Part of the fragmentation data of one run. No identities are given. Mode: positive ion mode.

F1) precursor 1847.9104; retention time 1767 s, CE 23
189.783 82
208.098 74
269.858 91
625.142 100
1034.599 83
1495.998 94

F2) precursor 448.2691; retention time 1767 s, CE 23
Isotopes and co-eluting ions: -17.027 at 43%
50.061 72
85.032 95
86.036 100
88.120 76
149.185 77
180.808 84
181.113 77
326.261 79

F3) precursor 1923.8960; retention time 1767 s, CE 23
175.701 84
213.693 95
219.061 81
282.558 76
359.771 89
368.619 80
445.027 88
446.181 89
817.184 85
1239.988 100
1519.553 84

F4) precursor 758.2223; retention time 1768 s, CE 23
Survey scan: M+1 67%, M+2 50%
80.948 7
87.982 5
99.902 4
149.045 8
167.056 7
221.085 7
225.044 8
239.095 13
243.180 5
281.051 34
283.032 4
299.062 100
341.017 6
355.070 45
359.029 39
415.036 44
416.036 5
429.089 61
503.108 44
758.223 5

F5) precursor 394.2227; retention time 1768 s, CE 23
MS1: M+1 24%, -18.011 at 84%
75.012 100
88.978 93
154.864 86
271.880 81
363.023 100

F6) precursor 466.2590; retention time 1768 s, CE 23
59.907 87
189.954 93
257.746 100
336.179 90

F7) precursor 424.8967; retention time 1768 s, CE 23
73.953 70
175.961 79
234.256 68
242.920 68
284.058 69
321.337 100

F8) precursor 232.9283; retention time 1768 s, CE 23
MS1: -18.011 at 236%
52.949 85
55.011 87
102.095 88
103.075 83
108.090 100
172.836 94
220.207 90

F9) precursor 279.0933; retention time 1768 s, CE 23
61.003 39
103.895 33
113.002 29
117.133 33
205.190 39
279.093 100

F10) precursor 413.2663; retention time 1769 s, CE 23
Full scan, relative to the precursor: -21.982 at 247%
112.844 14
160.129 18
338.066 16
354.232 15
413.267 100

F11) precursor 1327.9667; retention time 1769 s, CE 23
163.111 88
197.586 98
199.703 80
245.576 100
257.329 99
847.933 97

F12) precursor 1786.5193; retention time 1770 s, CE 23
170.472 79
184.225 94
205.876 82
250.021 75
651.748 82
735.235 91
756.802 83
1387.322 100
1625.820 96

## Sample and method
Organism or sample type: Homo sapiens
Instrument: Thermo Orbitrap Exploris 240
Preparation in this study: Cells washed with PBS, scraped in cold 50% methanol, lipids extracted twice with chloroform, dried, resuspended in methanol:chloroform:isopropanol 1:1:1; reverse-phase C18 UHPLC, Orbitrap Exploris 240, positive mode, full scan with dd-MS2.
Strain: HFF-hTERT fibroblasts
Treatment: mock infection
Time: 24 hours post infection
Material: cultured fibroblast cells
Study: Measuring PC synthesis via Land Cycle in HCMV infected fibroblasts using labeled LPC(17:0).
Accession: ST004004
